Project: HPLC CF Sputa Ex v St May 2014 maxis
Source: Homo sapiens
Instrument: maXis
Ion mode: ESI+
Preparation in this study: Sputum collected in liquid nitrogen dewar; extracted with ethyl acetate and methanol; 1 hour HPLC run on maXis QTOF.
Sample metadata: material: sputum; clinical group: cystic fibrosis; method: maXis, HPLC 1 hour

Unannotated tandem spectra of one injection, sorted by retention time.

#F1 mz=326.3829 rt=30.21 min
peak_mz	326.379	321.240	313.233	271.213	270.922	266.132	264.921	258.909	253.034	242.109	237.144	234.948	214.248	208.930	192.027	189.881	188.937	187.135	186.224	184.071	179.921	173.046	169.926	167.087	165.129	165.096	161.104	161.073	156.967	154.936	149.154	147.088	143.989	136.009	135.051	71.936
Height	1.00	0.09	0.12	0.11	0.11	0.09	0.10	0.13	0.10	0.09	0.11	0.09	0.10	0.11	0.10	0.09	0.10	0.13	0.74	0.09	0.09	0.11	0.11	0.11	0.09	0.09	0.10	0.10	0.10	0.13	0.10	0.09	0.09	0.10	0.09	0.10

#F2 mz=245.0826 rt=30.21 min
peak_mz	229.029	228.985	225.986	221.154	218.011	217.075	212.141	207.143	205.102	205.022	203.143	201.087	196.935	194.134	191.116	188.989	183.093	181.081	176.126	174.962	169.121	169.052	162.896	159.096	156.046	149.164	148.989	141.005	136.936	135.085	131.044	130.010	124.985	116.020	115.031	67.037
Height	0.51	0.45	0.52	0.68	0.51	0.50	0.50	0.44	0.52	0.45	0.65	0.52	0.51	1.00	0.52	0.51	0.49	0.43	0.51	0.45	0.43	0.50	0.60	0.60	0.65	0.57	0.60	0.43	0.49	0.44	0.53	0.53	0.42	0.46	0.45	0.59

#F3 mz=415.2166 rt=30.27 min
peak_mz	401.311	382.167	355.167	327.230	325.172	304.854	282.872	277.070	271.187	249.127	246.120	243.010	227.021	221.122	195.090	187.119	184.077	172.142	162.945	152.078	145.110	144.102	143.088	136.074	135.081	124.005	123.075	123.024	120.090	119.086	117.067	115.056	110.929	97.887	60.004	54.001
Height	0.10	0.08	0.08	0.08	0.08	0.08	0.08	0.10	0.09	0.08	0.08	0.09	0.08	0.08	0.08	0.08	0.08	0.09	0.13	0.08	0.09	0.08	0.10	0.09	0.13	0.08	0.08	0.09	0.25	1.00	0.07	0.08	0.09	0.12	0.09	0.08

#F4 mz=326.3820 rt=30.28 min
peak_mz	326.379	322.171	291.736	254.875	249.918	240.118	237.875	234.863	227.888	214.272	213.022	197.086	187.226	186.224	186.154	186.105	184.206	184.068	183.912	177.119	174.067	172.941	162.975	162.942	161.107	156.887	155.989	153.043	152.014	149.135	146.989	145.102	144.098	139.073	136.929	123.116
Height	1.00	0.10	0.10	0.14	0.10	0.11	0.10	0.10	0.08	0.09	0.09	0.12	0.31	0.75	0.11	0.08	0.15	0.08	0.10	0.08	0.12	0.12	0.08	0.09	0.09	0.10	0.10	0.12	0.09	0.08	0.10	0.09	0.12	0.09	0.10	0.13

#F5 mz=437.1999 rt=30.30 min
peak_mz	437.194	434.333	422.713	376.200	367.151	353.114	352.112	319.105	304.126	303.123	293.127	289.147	271.194	270.281	267.126	259.121	246.879	235.167	229.090	228.077	216.900	209.036	207.069	195.056	176.962	173.145	173.051	166.037	158.000	151.077	149.072	137.047	137.022	135.078	132.100	119.077
Height	1.00	0.03	0.03	0.03	0.04	0.03	0.03	0.03	0.04	0.10	0.03	0.03	0.03	0.03	0.03	0.04	0.03	0.03	0.06	0.03	0.03	0.03	0.03	0.03	0.03	0.03	0.06	0.03	0.03	0.03	0.03	0.03	0.03	0.05	0.03	0.03

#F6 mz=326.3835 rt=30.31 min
peak_mz	326.379	263.906	237.877	235.103	233.117	227.894	227.108	225.884	216.917	208.003	198.028	197.019	195.949	195.087	192.963	191.851	189.123	188.235	187.231	186.223	184.206	176.907	175.946	173.137	161.979	158.931	151.040	146.079	137.094	136.933	135.118	125.101	121.102	121.067	112.991	84.107
Height	1.00	0.12	0.10	0.11	0.11	0.11	0.11	0.11	0.12	0.10	0.10	0.13	0.12	0.10	0.11	0.11	0.11	0.10	0.12	0.70	0.20	0.13	0.16	0.10	0.11	0.12	0.11	0.14	0.13	0.11	0.10	0.13	0.10	0.10	0.10	0.10

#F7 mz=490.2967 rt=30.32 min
peak_mz	487.252	461.075	433.222	432.217	431.272	431.218	430.095	420.855	405.253	400.870	389.235	387.190	379.218	370.782	354.265	318.708	308.821	288.931	285.241	282.990	280.070	269.138	265.110	258.917	255.110	251.133	236.160	229.214	227.129	220.934	212.103	205.116	184.074	147.979	141.095	130.003
Height	0.27	0.31	0.29	0.56	0.30	0.76	0.28	0.27	0.25	0.24	0.24	0.27	0.24	0.25	0.24	0.27	0.24	0.51	0.28	0.29	0.29	0.34	0.25	0.26	0.24	0.27	0.25	0.27	0.26	0.46	0.24	0.28	1.00	0.28	0.25	0.27

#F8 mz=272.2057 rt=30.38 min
peak_mz	270.185	268.821	248.249	214.134	200.107	199.100	198.090	187.095	186.092	185.084	184.077	183.069	182.118	173.082	172.076	170.068	168.079	164.958	161.033	160.072	159.068	158.060	154.060	145.817	141.118	140.918	135.900	135.083	133.073	131.092	131.071	130.070	117.898	116.048	113.024	112.995
Height	0.18	0.03	0.03	0.05	0.03	0.07	0.10	0.04	0.13	0.13	0.30	0.06	0.03	0.15	0.40	0.03	0.04	0.03	0.03	0.27	1.00	0.08	0.04	0.03	0.03	0.03	0.03	0.03	0.03	0.03	0.04	0.10	0.03	0.03	0.03	0.03

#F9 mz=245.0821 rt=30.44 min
peak_mz	226.967	223.093	214.071	213.958	209.180	205.934	205.036	194.138	194.080	191.942	189.128	186.103	185.956	185.008	179.111	177.089	176.022	171.043	169.057	165.055	162.946	156.063	154.999	147.039	141.019	139.080	139.038	138.129	137.133	136.993	136.085	135.079	132.079	119.087	118.921	73.100
Height	0.24	0.20	0.19	0.20	0.21	0.20	0.20	0.23	0.23	0.22	0.20	0.22	0.19	0.30	0.20	0.19	0.20	0.20	0.44	0.19	0.21	0.20	0.19	0.20	0.19	0.20	0.23	0.19	0.23	0.27	0.21	1.00	0.20	0.19	0.20	0.22

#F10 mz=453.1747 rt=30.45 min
peak_mz	453.174	451.296	430.206	410.171	377.126	359.135	337.218	333.173	327.151	313.265	312.293	312.260	311.322	311.259	291.159	279.162	273.905	267.126	254.145	235.082	231.138	219.216	195.084	173.106	166.053	141.130	141.087	139.110	135.121	125.072	123.116	122.112	121.130	121.097	119.082	103.914
Height	0.39	0.31	0.30	0.21	0.22	0.25	0.24	0.24	0.20	0.26	0.25	0.39	0.26	1.00	0.27	0.21	0.27	0.20	0.26	0.27	0.22	0.23	0.22	0.23	0.20	0.20	0.30	0.22	0.40	0.25	0.22	0.27	0.32	0.50	0.20	0.24

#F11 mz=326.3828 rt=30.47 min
peak_mz	326.378	315.153	311.356	296.798	286.930	263.904	254.916	237.886	237.104	221.042	219.140	214.260	213.888	207.046	188.221	187.228	186.221	185.208	184.206	183.074	175.113	173.132	172.006	171.115	166.063	163.068	162.090	159.117	158.190	157.026	152.112	135.087	135.055	127.077	119.087	115.024
Height	1.00	0.06	0.08	0.08	0.07	0.09	0.06	0.07	0.07	0.06	0.07	0.08	0.06	0.06	0.09	0.14	0.50	0.07	0.12	0.09	0.06	0.06	0.07	0.06	0.06	0.08	0.07	0.07	0.06	0.06	0.07	0.08	0.06	0.07	0.08	0.09

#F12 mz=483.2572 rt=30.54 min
peak_mz	462.374	446.866	405.249	400.830	398.195	370.238	351.162	345.329	342.850	325.879	325.169	319.190	283.244	282.181	265.141	253.087	215.047	203.077	184.071	173.135	172.098	166.040	165.124	163.079	157.096	141.026	141.003	135.079	132.905	129.051	129.005	123.088	119.085	100.896	96.056	82.996
Height	0.18	0.19	0.18	0.18	0.15	0.16	0.15	0.16	0.22	0.16	0.15	0.15	0.18	0.16	0.16	0.15	0.22	0.17	0.18	0.19	0.22	0.15	0.22	0.15	0.16	0.22	0.17	0.54	0.17	0.18	0.20	0.21	1.00	0.18	0.16	0.16

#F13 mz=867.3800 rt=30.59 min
peak_mz	456.167	455.169	454.170	453.169	437.195	312.270	311.260
Height	0.03	0.11	0.25	1.00	0.02	0.01	0.05

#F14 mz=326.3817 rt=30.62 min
peak_mz	326.379	315.772	311.187	272.893	263.908	263.095	262.010	240.935	237.120	219.163	200.918	196.927	194.976	188.227	186.993	186.224	185.853	184.207	181.105	174.966	164.045	162.060	161.142	156.173	149.033	145.100	145.067	140.981	136.996	136.935	135.085	133.068	121.073	119.066	112.025	108.958
Height	1.00	0.14	0.15	0.24	0.15	0.18	0.18	0.16	0.14	0.12	0.13	0.18	0.15	0.15	0.15	0.85	0.14	0.26	0.16	0.12	0.14	0.15	0.15	0.16	0.16	0.14	0.16	0.17	0.17	0.29	0.14	0.14	0.12	0.14	0.21	0.13

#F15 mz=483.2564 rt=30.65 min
peak_mz	387.906	339.297	315.288	294.327	293.141	287.291	281.136	263.169	259.082	246.111	234.111	234.059	233.117	215.031	203.017	195.985	184.072	179.045	176.109	175.053	169.054	167.049	166.042	161.059	153.055	144.027	143.029	141.090	135.081	133.085	129.057	120.090	119.086	117.070	97.859	52.921
Height	0.24	0.34	0.19	0.20	0.18	0.19	0.21	0.19	0.18	0.18	0.17	0.17	0.17	0.18	0.18	0.18	0.32	0.18	0.18	0.21	0.22	0.21	0.22	0.18	0.19	0.23	0.17	0.17	1.00	0.17	0.19	0.18	0.68	0.18	0.18	0.21

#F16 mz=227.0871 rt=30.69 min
peak_mz	201.084	201.056	200.014	185.967	182.940	179.061	169.095	165.129	161.094	160.910	158.966	151.989	151.936	151.035	150.132	150.027	149.098	149.025	148.989	145.930	145.002	144.959	143.957	141.963	139.052	135.085	124.950	124.074	121.023	118.919	117.066	113.997	112.995	111.002	93.866	82.008
Height	0.32	0.30	0.22	0.22	0.26	0.27	0.25	0.26	0.35	0.26	0.32	0.27	0.20	0.22	0.23	0.25	0.31	1.00	0.32	0.20	0.22	0.23	0.22	0.29	0.37	0.31	0.25	0.20	0.20	0.22	0.20	0.26	0.23	0.23	0.23	0.25

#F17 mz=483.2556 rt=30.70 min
peak_mz	481.265	481.221	345.942	340.288	339.282	335.224	277.057	267.233	255.132	244.162	240.207	240.038	233.073	227.048	215.038	211.059	204.829	201.120	200.163	193.076	185.130	184.098	173.006	171.103	169.108	169.051	164.073	159.024	147.069	135.080	133.062	130.114	124.034	121.097	119.085	117.069
Height	0.45	0.20	0.21	0.21	0.20	0.19	0.22	0.19	0.22	0.21	0.21	0.20	0.25	0.26	0.32	0.22	0.21	0.23	0.23	0.19	0.21	0.19	0.22	0.21	0.20	0.28	0.19	0.29	0.26	0.70	0.32	0.21	0.19	0.20	1.00	0.21

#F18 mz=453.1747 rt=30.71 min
peak_mz	451.220	417.252	400.192	365.212	357.201	351.087	349.141	329.799	312.251	311.258	305.097	284.295	282.277	280.258	263.159	252.047	240.105	231.044	220.029	211.099	209.030	206.991	203.110	201.010	199.132	192.957	186.062	182.115	167.151	143.081	140.038	135.081	123.046	121.101	119.097	114.862
Height	0.49	0.69	0.56	0.47	0.48	0.49	0.50	0.48	0.73	1.00	0.47	0.47	0.51	0.78	0.46	0.49	0.50	0.59	0.59	0.59	0.64	0.61	0.54	0.52	0.57	0.60	0.53	0.49	0.49	0.51	0.51	0.51	0.53	0.46	0.55	0.61

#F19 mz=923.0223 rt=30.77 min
peak_mz	923.014	908.242	791.017	789.994	761.081	750.912	678.974	677.982	589.136	565.964	563.991	562.858	545.951	507.238	454.964	454.303	440.206	439.194	438.197	437.195	387.115	366.198	341.925	321.933	308.909	291.166	262.087	247.933	238.961	226.114	178.006	167.947	161.074	150.989	149.125	119.090
Height	1.00	0.07	0.07	0.27	0.06	0.07	0.06	0.08	0.06	0.09	0.08	0.06	0.09	0.08	0.07	0.07	0.07	0.08	0.48	0.87	0.06	0.07	0.06	0.07	0.06	0.06	0.07	0.13	0.06	0.14	0.06	0.07	0.08	0.06	0.07	0.07

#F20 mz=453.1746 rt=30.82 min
peak_mz	393.207	392.253	314.046	311.257	306.996	301.869	295.187	293.219	281.265	281.146	280.259	279.043	265.073	259.124	257.185	256.051	237.227	237.114	218.105	214.132	210.038	192.026	186.983	185.011	181.073	173.054	173.014	163.008	155.005	149.099	141.125	137.134	137.108	124.992	118.915	76.887
Height	0.31	0.28	0.17	1.00	0.18	0.17	0.19	0.16	0.32	0.17	0.18	0.16	0.19	0.23	0.22	0.19	0.17	0.17	0.18	0.18	0.16	0.18	0.20	0.20	0.31	0.22	0.20	0.16	0.18	0.17	0.17	0.17	0.19	0.18	0.19	0.16

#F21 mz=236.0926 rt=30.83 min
peak_mz	232.119	219.134	187.081	185.068	180.974	180.119	180.070	179.101	178.075	175.103	175.076	173.135	172.132	172.111	172.063	165.899	164.922	163.061	161.974	161.089	160.950	160.048	158.107	155.015	153.861	149.060	148.987	147.015	140.986	138.053	137.099	135.081	129.972	124.986	119.085	72.883
Height	0.28	0.27	0.28	0.28	0.34	0.35	0.39	0.29	0.38	0.31	0.31	0.29	0.29	0.33	0.35	0.28	0.32	0.35	0.29	0.28	0.34	0.68	0.31	0.31	0.28	0.35	0.31	0.32	0.37	0.27	0.37	1.00	0.35	0.29	0.33	0.29

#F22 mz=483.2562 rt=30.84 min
peak_mz	461.378	367.214	333.174	312.227	295.204	286.883	275.091	273.165	245.085	220.989	217.055	210.116	203.020	189.040	185.011	184.078	183.107	175.043	173.022	171.004	169.033	166.042	164.063	160.048	153.038	153.002	151.150	145.014	144.031	139.035	137.059	136.086	135.081	120.090	119.086	115.054
Height	0.19	0.20	0.16	0.17	0.18	0.19	0.18	0.16	0.18	0.22	0.18	0.16	0.16	0.18	0.36	0.59	0.20	0.17	0.20	0.18	0.18	0.41	0.20	0.22	0.18	0.19	0.17	0.17	0.20	0.21	0.16	0.18	1.00	0.20	0.93	0.18

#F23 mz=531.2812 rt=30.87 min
peak_mz	437.190	264.127	263.127	262.157	249.161	235.143	233.072	217.133	211.072	199.112	188.085	171.118	159.120	157.100	156.085	142.081	141.054	137.064	135.078	134.990	134.071	134.017	133.093	133.065	130.167	129.054	120.089	119.125	119.086	118.124	118.083	117.070	116.965	115.112	93.859	59.021
Height	0.04	0.05	0.11	0.03	0.03	0.04	0.06	0.04	0.04	0.05	0.03	0.04	0.03	0.05	0.03	0.03	0.04	0.03	0.14	0.03	0.05	0.03	0.03	0.39	0.03	0.09	0.15	0.03	1.00	0.03	0.04	0.08	0.04	0.03	0.03	0.03

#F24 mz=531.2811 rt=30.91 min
peak_mz	529.538	493.353	462.695	437.199	319.105	264.160	264.130	263.128	237.071	235.152	230.921	207.100	182.942	179.077	177.097	171.118	166.043	157.104	155.005	146.105	142.074	136.081	135.993	135.084	134.073	133.066	130.994	129.057	120.088	119.086	117.941	117.071	107.940	95.069	95.014	59.892
Height	0.04	0.03	0.04	0.14	0.03	0.03	0.06	0.17	0.03	0.06	0.03	0.03	0.03	0.03	0.05	0.03	0.04	0.05	0.03	0.03	0.05	0.03	0.04	0.13	0.04	0.49	0.04	0.10	0.16	1.00	0.03	0.09	0.04	0.03	0.03	0.03

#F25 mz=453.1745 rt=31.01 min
peak_mz	453.180	448.334	447.176	435.224	429.248	429.173	412.110	409.178	393.210	340.857	312.336	312.263	311.312	311.260	295.152	289.211	281.264	280.263	265.076	259.114	244.068	237.220	219.040	173.021	168.142	161.809	161.091	155.010	154.950	139.108	135.126	135.084	131.107	129.132	123.121	121.103
Height	0.08	0.07	0.18	0.07	0.08	0.16	0.08	0.09	0.07	0.07	0.08	0.24	0.11	1.00	0.10	0.07	0.10	0.27	0.08	0.09	0.07	0.21	0.07	0.10	0.07	0.07	0.12	0.14	0.07	0.08	0.07	0.07	0.08	0.07	0.08	0.07

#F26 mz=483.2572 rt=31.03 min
peak_mz	481.252	351.213	345.210	340.299	313.275	255.078	237.159	236.092	233.072	229.060	218.037	215.041	201.058	184.074	171.842	171.025	171.009	169.098	166.034	155.018	153.033	153.010	147.061	144.029	140.979	136.088	135.081	133.066	132.036	131.014	130.008	120.086	119.087	118.999	117.072	93.922
Height	0.11	0.09	0.10	0.10	0.10	0.10	0.09	0.09	0.18	0.09	0.11	0.15	0.09	0.13	0.10	0.09	0.11	0.10	0.10	0.09	0.09	0.16	0.10	0.09	0.09	0.10	0.45	0.11	0.12	0.11	0.10	0.10	1.00	0.09	0.16	0.10

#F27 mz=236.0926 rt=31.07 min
peak_mz	234.047	227.027	218.131	216.133	215.027	213.051	203.933	193.095	192.910	188.072	182.027	181.104	181.075	181.057	178.096	176.117	173.008	171.032	170.996	170.019	165.093	161.104	156.969	156.899	155.012	149.021	137.138	137.040	136.994	136.081	135.084	133.064	131.021	119.079	107.107	86.090
Height	0.33	0.35	0.27	0.32	0.27	0.39	0.34	0.26	0.38	0.28	0.27	0.29	0.32	0.32	0.26	0.32	0.30	0.31	0.42	0.31	0.34	0.26	0.31	0.31	0.34	0.33	0.40	0.31	0.31	0.27	1.00	0.26	0.30	0.31	0.31	0.26

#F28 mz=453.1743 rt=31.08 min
peak_mz	447.178	429.167	428.995	342.869	313.046	312.259	311.259	293.212	293.172	282.276	280.264	279.940	256.118	249.143	240.053	238.230	237.224	216.066	192.963	187.143	186.043	182.781	163.023	161.122	155.011	153.129	150.130	136.933	135.116	135.004	130.051	126.097	121.101	119.087	118.919	66.044
Height	0.13	0.08	0.04	0.04	0.05	0.31	1.00	0.05	0.04	0.04	0.24	0.04	0.05	0.05	0.05	0.05	0.07	0.04	0.05	0.05	0.04	0.05	0.06	0.04	0.08	0.05	0.04	0.07	0.08	0.05	0.04	0.05	0.10	0.08	0.04	0.04

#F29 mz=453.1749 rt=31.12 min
peak_mz	448.192	447.184	429.177	410.188	347.145	331.198	313.266	312.261	311.258	306.881	290.993	281.260	280.266	237.218	227.141	227.111	219.212	216.064	210.974	185.012	178.139	173.048	163.148	161.099	160.143	155.039	155.011	154.951	139.132	135.916	135.116	135.083	132.095	131.160	129.093	121.103
Height	0.06	0.20	0.07	0.09	0.06	0.06	0.06	0.27	1.00	0.05	0.06	0.10	0.14	0.07	0.05	0.05	0.05	0.09	0.07	0.05	0.05	0.06	0.05	0.05	0.08	0.06	0.14	0.06	0.06	0.05	0.06	0.06	0.06	0.05	0.05	0.09

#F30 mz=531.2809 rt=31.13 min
peak_mz	449.176	437.191	429.242	429.174	355.651	264.143	263.128	261.906	256.265	256.143	251.924	251.029	235.146	225.132	199.112	181.099	177.095	176.120	159.126	146.103	136.984	135.084	134.070	133.065	129.056	122.095	120.090	119.086	119.021	118.977	118.938	117.080	117.066	116.984	115.056	104.910
Height	0.04	0.09	0.04	0.05	0.04	0.08	0.27	0.04	0.10	0.04	0.04	0.04	0.04	0.04	0.06	0.04	0.06	0.04	0.04	0.04	0.04	0.07	0.06	0.23	0.08	0.04	0.25	1.00	0.04	0.04	0.05	0.05	0.05	0.04	0.06	0.04

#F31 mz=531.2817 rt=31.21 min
peak_mz	490.315	447.177	437.190	397.202	281.316	277.067	264.138	263.128	237.129	233.072	203.065	194.968	191.147	181.930	181.100	177.092	171.116	161.005	158.968	158.042	157.101	155.000	145.102	135.082	133.064	129.058	128.061	125.106	120.088	119.085	117.069	94.991	78.956	77.947	72.953	72.895
Height	0.03	0.03	0.04	0.03	0.03	0.03	0.05	0.09	0.03	0.03	0.03	0.03	0.03	0.03	0.04	0.04	0.03	0.03	0.03	0.03	0.07	0.03	0.05	0.18	0.22	0.06	0.03	0.03	0.08	1.00	0.04	0.03	0.03	0.03	0.03	0.03

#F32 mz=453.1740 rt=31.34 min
peak_mz	449.254	393.184	385.209	373.149	366.164	338.117	336.200	311.260	303.132	280.253	271.122	259.127	258.887	254.018	250.966	241.059	237.111	222.965	218.079	212.031	210.180	210.075	208.112	203.885	185.098	178.027	175.084	174.170	170.160	158.052	158.017	155.010	149.137	135.119	129.055	121.102
Height	0.30	0.27	0.29	0.28	0.34	0.26	0.32	1.00	0.28	0.26	0.27	0.31	0.33	0.25	0.28	0.27	0.28	0.26	0.27	0.29	0.26	0.27	0.27	0.32	0.30	0.28	0.29	0.40	0.25	0.33	0.34	0.28	0.26	0.27	0.38	0.31

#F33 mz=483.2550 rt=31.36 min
peak_mz	481.259	469.232	457.202	443.213	339.312	338.293	312.238	268.991	251.077	245.112	240.115	239.028	235.140	233.074	227.090	203.029	189.071	185.100	184.073	173.025	169.057	169.018	161.094	161.016	158.047	146.031	138.029	135.080	125.009	120.092	119.086	118.077	117.066	115.052	102.932	92.064
Height	0.10	0.07	0.08	0.07	0.08	0.08	0.10	0.08	0.07	0.10	0.08	0.08	0.13	0.15	0.09	0.08	0.09	0.07	1.00	0.08	0.11	0.08	0.08	0.08	0.07	0.09	0.08	0.36	0.08	0.20	0.70	0.07	0.08	0.07	0.09	0.07

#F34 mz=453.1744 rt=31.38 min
peak_mz	451.245	450.287	359.264	346.102	335.155	334.882	316.178	313.155	312.255	311.290	311.258	305.125	297.158	274.913	265.086	258.113	246.869	238.955	231.046	227.120	224.941	222.954	222.265	222.037	219.210	209.077	207.049	199.101	188.034	180.039	179.085	173.072	163.867	159.011	155.074	153.099
Height	0.65	0.50	0.48	0.43	0.48	0.45	0.55	1.00	0.48	0.74	0.69	0.42	0.57	0.45	0.58	0.43	0.54	0.60	0.50	0.54	0.43	0.60	0.57	0.46	0.55	0.45	0.42	0.44	0.43	0.45	0.42	0.43	0.55	0.43	0.45	0.44

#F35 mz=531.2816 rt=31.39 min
peak_mz	438.198	437.193	307.109	299.101	278.167	270.281	263.131	242.038	236.083	235.150	233.096	207.209	207.100	190.147	189.118	185.095	171.115	169.045	157.104	144.091	135.080	134.942	133.065	131.062	131.033	129.060	121.028	120.089	119.086	117.874	117.070	115.059	104.888	103.109	98.954	81.945
Height	0.04	0.08	0.03	0.03	0.03	0.04	0.14	0.03	0.03	0.06	0.03	0.03	0.03	0.03	0.03	0.03	0.05	0.03	0.04	0.04	0.11	0.03	0.25	0.03	0.03	0.05	0.03	0.13	1.00	0.03	0.04	0.03	0.03	0.03	0.03	0.03

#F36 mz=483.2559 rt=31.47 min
peak_mz	419.171	384.705	348.209	339.310	277.096	271.096	245.102	236.094	235.073	233.075	231.038	227.085	215.042	213.008	199.056	194.055	193.111	184.073	178.054	175.051	166.040	151.025	147.064	145.102	144.022	136.081	135.081	129.056	129.005	125.005	123.121	123.079	121.126	120.092	119.086	99.985
Height	0.12	0.10	0.11	0.11	0.17	0.10	0.11	0.12	0.12	0.10	0.11	0.12	0.17	0.09	0.10	0.10	0.10	0.29	0.11	0.10	0.20	0.09	0.19	0.10	0.10	0.27	0.36	0.10	0.10	0.10	0.10	0.10	0.14	0.16	1.00	0.10

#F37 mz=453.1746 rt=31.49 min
peak_mz	451.248	451.216	450.246	449.274	447.183	384.148	375.198	373.156	330.869	323.121	320.346	319.077	312.259	290.118	276.098	275.275	262.164	249.089	231.063	227.041	222.120	211.042	195.098	182.128	179.106	173.012	169.036	166.040	160.079	155.002	153.132	149.136	144.105	139.120	124.983	119.086
Height	1.00	0.46	0.61	0.56	0.46	0.48	0.44	0.45	0.51	0.92	0.48	0.54	0.52	0.46	0.45	0.73	0.46	0.58	0.56	0.65	0.51	0.48	0.91	0.58	0.59	0.58	0.49	0.62	0.48	0.48	0.51	0.58	0.81	0.52	0.51	0.44

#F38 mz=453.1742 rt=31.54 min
peak_mz	449.321	447.194	338.344	321.165	319.311	319.189	306.207	306.081	301.130	282.281	281.200	275.151	253.154	241.287	239.124	237.111	210.046	206.031	201.028	195.029	181.160	174.002	167.067	165.094	163.148	162.113	157.054	147.998	144.108	141.092	135.082	126.006	125.092	124.992	123.119	123.079
Height	0.49	0.46	0.46	0.45	0.57	0.47	0.59	0.53	0.45	0.45	0.51	0.58	0.43	0.45	0.48	0.57	0.55	0.68	0.67	0.43	0.46	0.55	0.51	0.45	0.54	1.00	0.49	0.56	0.52	0.49	0.47	0.43	0.44	0.48	0.64	0.65

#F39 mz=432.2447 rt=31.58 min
peak_mz	391.105	319.086	303.122	277.078	273.028	259.065	257.033	245.032	233.075	233.050	227.087	203.024	185.013	178.057	175.043	169.053	166.039	161.098	160.048	159.002	155.000	153.031	144.026	140.988	138.029	136.994	136.084	135.081	133.103	131.019	129.057	124.992	122.015	120.089	119.086	117.070
Height	0.05	0.05	0.41	0.07	0.05	0.06	0.08	0.05	0.08	0.09	0.05	0.07	0.34	0.05	0.06	0.10	0.29	0.05	0.12	0.06	0.05	0.15	0.29	0.05	0.06	0.05	0.09	0.76	0.05	0.06	0.08	0.15	0.09	0.11	1.00	0.06

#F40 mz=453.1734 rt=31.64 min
peak_mz	453.171	449.291	449.156	404.277	397.232	370.759	350.198	345.163	337.204	320.902	318.179	313.289	312.259	311.265	290.854	284.283	282.279	273.064	262.248	261.026	251.071	249.881	248.234	232.125	192.033	187.043	184.071	180.987	161.132	155.008	143.072	135.083	133.101	130.033	123.046	121.025
Height	0.58	0.55	0.48	0.39	0.43	0.40	0.42	0.47	0.39	0.39	0.44	0.42	0.88	1.00	0.39	0.40	0.59	0.42	0.39	0.41	0.40	0.40	0.38	0.56	0.60	0.38	0.57	0.39	0.51	0.48	0.49	0.55	0.48	0.71	0.57	0.39
